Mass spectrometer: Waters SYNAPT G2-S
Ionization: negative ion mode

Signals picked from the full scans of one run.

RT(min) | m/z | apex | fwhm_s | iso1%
11.25 | 764.519 | 1.2e4 | 19 | 45
11.25 | 867.509 | 1.0e4 | 61 | 51
11.25 | 819.514 | 9.5e3 | 61 | 63
11.25 | 817.500 | 8.7e3 | 17 | 53
11.25 | 738.505 | 7.2e3 | 18 | 60
11.25 | 746.507 | 5.1e3 | 20 | -
11.25 | 271.228 | 4.8e3 | 4 | -
11.25 | 832.510 | 4.4e3 | 37 | -
11.25 | 871.531 | 4.0e3 | 54 | -
11.25 | 786.504 | 3.7e3 | 49 | 70
11.26 | 747.515 | 1.4e5 | 18 | 49
11.26 | 782.495 | 1.8e4 | 37 | 44
11.26 | 866.461 | 1.2e4 | 52 | 53
11.26 | 773.530 | 1.1e4 | 31 | -
11.26 | 794.531 | 9.9e3 | 25 | 64
11.26 | 578.345 | 6.0e3 | 6 | 33
11.26 | 842.503 | 5.6e3 | 22 | 59
11.26 | 731.484 | 5.5e3 | 27 | 43
11.26 | 745.500 | 4.4e3 | 18 | -
11.26 | 797.531 | 4.2e3 | 18 | 69
11.28 | 303.233 | 9.5e3 | 4 | 20
11.38 | 762.505 | 2.1e4 | 18 | 51
11.38 | 577.297 | 2.0e4 | 6 | 32
11.38 | 253.217 | 1.8e4 | 4 | 16
11.38 | 570.508 | 4.2e3 | 12 | 41
11.39 | 303.233 | 1.0e6 | 5 | 17
11.39 | 464.314 | 6.4e4 | 5 | -
11.39 | 259.243 | 1.8e4 | 3 | -
11.39 | 789.522 | 4.8e3 | 14 | -
11.46 | 329.248 | 7.8e4 | 3 | 20
11.51 | 279.233 | 1.1e6 | 5 | 16
11.51 | 766.536 | 2.3e5 | 6 | 42
11.51 | 742.536 | 3.5e4 | 7 | 42
11.51 | 722.510 | 2.2e4 | 7 | 47
11.51 | 774.539 | 2.1e4 | 7 | 47
11.51 | 740.520 | 1.8e4 | 7 | 43
11.51 | 750.539 | 1.7e4 | 7 | 44
11.51 | 500.277 | 1.4e4 | 11 | 26
11.51 | 792.551 | 9.4e3 | 7 | 50
11.51 | 524.277 | 9.0e3 | 11 | 30
11.51 | 788.520 | 8.3e3 | 7 | -
11.51 | 790.534 | 7.8e3 | 7 | 48
11.51 | 770.509 | 7.7e3 | 7 | -
11.51 | 771.514 | 6.7e3 | 27 | 69
11.51 | 555.383 | 6.2e3 | 7 | 42
11.51 | 714.506 | 6.0e3 | 9 | 49
11.51 | 692.618 | 4.8e3 | 6 | 45
11.51 | 584.524 | 4.4e3 | 5 | 36
11.51 | 451.318 | 4.4e3 | 19 | -
11.51 | 780.551 | 3.9e3 | 7 | 37
11.53 | 466.329 | 4.2e4 | 8 | 23
11.61 | 329.249 | 2.1e4 | 4 | 23
11.61 | 241.217 | 4.7e3 | 7 | -
11.66 | 305.249 | 8.6e4 | 3 | 18
11.70 | 267.234 | 3.7e3 | 5 | -
11.71 | 494.325 | 3.7e3 | 7 | 23
11.81 | 305.249 | 7.7e3 | 3 | -
11.83 | 331.264 | 2.5e4 | 4 | 22
11.94 | 299.259 | 9.6e3 | 5 | 20
11.94 | 750.540 | 7.8e3 | 9 | 46
11.94 | 743.540 | 6.1e3 | 9 | -
11.94 | 769.552 | 5.6e3 | 10 | -
11.96 | 255.233 | 3.9e5 | 3 | 13
11.96 | 766.537 | 9.1e4 | 10 | 42
11.96 | 355.158 | 8.2e3 | 4 | -
11.96 | 457.287 | 4.6e3 | 6 | 26
12.01 | 281.249 | 5.6e5 | 4 | 15
12.01 | 381.173 | 1.0e4 | 4 | -
12.01 | 842.670 | 6.2e3 | 8 | 57
12.11 | 307.264 | 4.7e3 | 4 | 22
12.13 | 764.521 | 5.3e3 | 10 | 54
12.13 | 526.291 | 3.9e3 | 11 | 30
12.13 | 817.500 | 3.7e3 | 27 | -
12.14 | 500.277 | 2.1e4 | 10 | 29
12.14 | 740.521 | 1.3e4 | 10 | 45
12.14 | 524.277 | 1.3e4 | 11 | 27
12.16 | 792.545 | 7.0e3 | 11 | 29
12.31 | 732.561 | 4.2e3 | 7 | 56
12.53 | 572.480 | 1.6e4 | 11 | 39
12.54 | 582.509 | 3.9e4 | 11 | 35
12.54 | 536.503 | 1.2e4 | 11 | 35
12.71 | 283.264 | 2.1e5 | 3 | 15
12.71 | 790.536 | 5.6e4 | 7 | 46
12.71 | 740.521 | 1.5e4 | 20 | 42
12.71 | 742.535 | 1.1e4 | 6 | 45
12.71 | 714.505 | 9.8e3 | 20 | 51
12.71 | 383.189 | 9.7e3 | 4 | 36
12.71 | 774.540 | 9.0e3 | 21 | 42
12.71 | 750.538 | 5.8e3 | 6 | 36
12.71 | 816.654 | 5.0e3 | 5 | 58
12.71 | 786.504 | 3.6e3 | 19 | 55
12.73 | 309.280 | 3.3e4 | 4 | 19
12.73 | 764.520 | 5.9e3 | 7 | 41
12.73 | 477.245 | 5.7e3 | 13 | 25
12.73 | 746.509 | 5.6e3 | 7 | -
12.73 | 716.520 | 5.2e3 | 20 | 43
12.81 | 443.246 | 6.5e3 | 6 | 31
12.94 | 507.367 | 6.9e3 | 4 | 34
13.18 | 722.510 | 6.4e3 | 32 | -
13.33 | 407.295 | 5.3e3 | 4 | 32
13.33 | 135.971 | 3.9e3 | 4 | -
13.36 | 141.924 | 3.9e4 | 5 | -
13.36 | 142.924 | 4.5e3 | 5 | -
13.39 | 265.148 | 2.0e5 | 4 | 10
13.39 | 421.226 | 9.5e4 | 4 | 18
13.39 | 279.163 | 3.8e4 | 4 | 12
13.39 | 806.495 | 1.9e4 | 5 | 42
13.39 | 251.132 | 1.6e4 | 5 | -
13.39 | 782.495 | 1.5e4 | 5 | 49
13.39 | 323.190 | 4.3e3 | 4 | -
13.39 | 819.548 | 3.8e3 | 5 | 65
13.39 | 821.563 | 3.7e3 | 5 | 62
13.41 | 293.179 | 1.3e5 | 5 | 12
13.41 | 747.515 | 5.6e4 | 6 | 44
13.41 | 847.440 | 5.1e4 | 3 | 68
13.41 | 866.461 | 2.2e4 | 5 | 52
13.41 | 307.194 | 2.2e4 | 5 | 14
13.41 | 890.460 | 2.2e4 | 5 | 59
13.41 | 465.303 | 2.1e4 | 5 | 22
13.41 | 865.499 | 2.1e4 | 6 | 53
13.41 | 321.210 | 1.7e4 | 3 | -
13.41 | 337.205 | 1.4e4 | 5 | -
13.41 | 965.423 | 1.0e4 | 3 | 66
13.41 | 311.168 | 9.4e3 | 3 | -
13.41 | 822.435 | 8.8e3 | 5 | 55
13.41 | 840.446 | 8.8e3 | 5 | 53
13.41 | 808.546 | 8.4e3 | 6 | 54
13.41 | 842.459 | 8.1e3 | 5 | 56
13.41 | 846.436 | 7.8e3 | 5 | -
13.41 | 908.471 | 7.3e3 | 3 | 73
13.41 | 882.418 | 7.1e3 | 3 | -
13.41 | 808.507 | 6.6e3 | 5 | 34
13.41 | 381.231 | 6.1e3 | 5 | -
13.41 | 814.430 | 6.1e3 | 5 | 54
13.41 | 319.231 | 6.1e3 | 6 | 20
13.41 | 864.444 | 5.4e3 | 5 | 50
13.41 | 477.303 | 5.3e3 | 5 | -
13.41 | 463.288 | 5.3e3 | 5 | 33
13.41 | 297.153 | 5.3e3 | 6 | -
13.41 | 873.456 | 5.1e3 | 5 | -
13.41 | 351.220 | 5.0e3 | 5 | -
13.41 | 473.282 | 4.9e3 | 5 | 30
13.41 | 773.531 | 4.8e3 | 6 | -
13.41 | 816.443 | 4.7e3 | 5 | 59
13.41 | 817.500 | 4.7e3 | 6 | 57
13.41 | 862.430 | 4.5e3 | 6 | 65
13.41 | 838.429 | 4.5e3 | 5 | 38
13.41 | 325.184 | 4.2e3 | 5 | -
13.41 | 762.505 | 3.7e3 | 10 | 51
13.42 | 116.929 | 6.1e4 | 4 | -
13.42 | 134.895 | 2.8e4 | 4 | -
13.42 | 600.202 | 2.2e4 | 4 | 38
13.42 | 983.455 | 2.0e4 | 4 | 59
13.42 | 957.439 | 1.4e4 | 4 | -
13.42 | 624.202 | 1.3e4 | 4 | 40
13.42 | 959.452 | 1.2e4 | 4 | 49
13.42 | 876.499 | 1.0e4 | 5 | 52
13.42 | 933.439 | 1.0e4 | 4 | 64
13.42 | 136.892 | 9.2e3 | 4 | -
13.42 | 275.169 | 8.5e3 | 4 | 15
13.42 | 875.489 | 8.4e3 | 7 | -
13.42 | 199.851 | 8.1e3 | 3 | -
13.42 | 792.530 | 7.3e3 | 3 | 37
13.42 | 99.926 | 6.5e3 | 4 | -
13.42 | 217.854 | 6.3e3 | 3 | -
13.42 | 117.929 | 6.3e3 | 4 | -
13.42 | 931.515 | 4.9e3 | 8 | 51
13.42 | 626.215 | 4.2e3 | 4 | -
13.42 | 902.514 | 3.9e3 | 8 | -
13.42 | 305.215 | 3.8e3 | 6 | -
13.44 | 949.525 | 5.0e3 | 6 | 56
13.46 | 883.530 | 8.0e4 | 8 | 46
13.46 | 857.515 | 6.0e4 | 9 | 45
13.46 | 500.277 | 5.2e4 | 6 | 24
13.46 | 802.557 | 4.9e4 | 6 | 43
13.46 | 859.529 | 4.7e4 | 9 | 40
13.46 | 833.515 | 4.2e4 | 9 | 42
13.46 | 524.277 | 3.1e4 | 6 | 28
13.46 | 742.536 | 1.5e4 | 8 | 44
13.46 | 828.573 | 1.0e4 | 6 | 46
13.46 | 744.550 | 8.9e3 | 8 | 42
13.46 | 526.291 | 8.2e3 | 6 | 29
13.46 | 478.293 | 7.9e3 | 7 | 29
13.46 | 528.308 | 6.8e3 | 6 | 28
13.46 | 476.277 | 4.6e3 | 7 | 22
13.46 | 776.542 | 4.2e3 | 8 | 44
13.47 | 804.571 | 3.3e4 | 7 | 37
13.47 | 830.587 | 1.1e4 | 7 | 42
13.49 | 568.264 | 4.6e3 | 9 | 35
13.49 | 831.656 | 4.1e3 | 7 | 41
13.71 | 588.896 | 2.2e4 | 6 | 11
13.71 | 656.883 | 1.2e4 | 6 | 13
13.71 | 724.870 | 7.5e3 | 6 | 16
13.71 | 792.857 | 7.3e3 | 6 | 16
13.71 | 928.831 | 4.8e3 | 5 | -
13.71 | 996.818 | 3.9e3 | 5 | -
13.73 | 248.960 | 5.0e4 | 7 | 5
13.73 | 316.948 | 4.2e4 | 7 | 4
13.73 | 112.986 | 3.6e4 | 8 | 3
13.73 | 384.935 | 3.3e4 | 6 | 7
13.73 | 452.922 | 2.9e4 | 6 | 7
13.73 | 520.909 | 2.4e4 | 6 | 7
13.73 | 180.973 | 1.5e4 | 8 | 3
13.73 | 860.845 | 5.9e3 | 6 | 14
13.73 | 604.870 | 4.3e3 | 6 | 10
13.75 | 536.883 | 4.0e3 | 7 | 10
13.75 | 378.918 | 3.6e3 | 22 | -
13.79 | 242.943 | 4.5e3 | 24 | 6
14.02 | 322.886 | 6.8e3 | 5 | -
14.02 | 340.859 | 4.2e3 | 4 | -
14.07 | 174.956 | 2.7e4 | 16 | 3
14.07 | 304.913 | 1.7e4 | 9 | 5
14.07 | 130.966 | 6.9e3 | 18 | -
14.07 | 146.961 | 3.7e3 | 20 | -
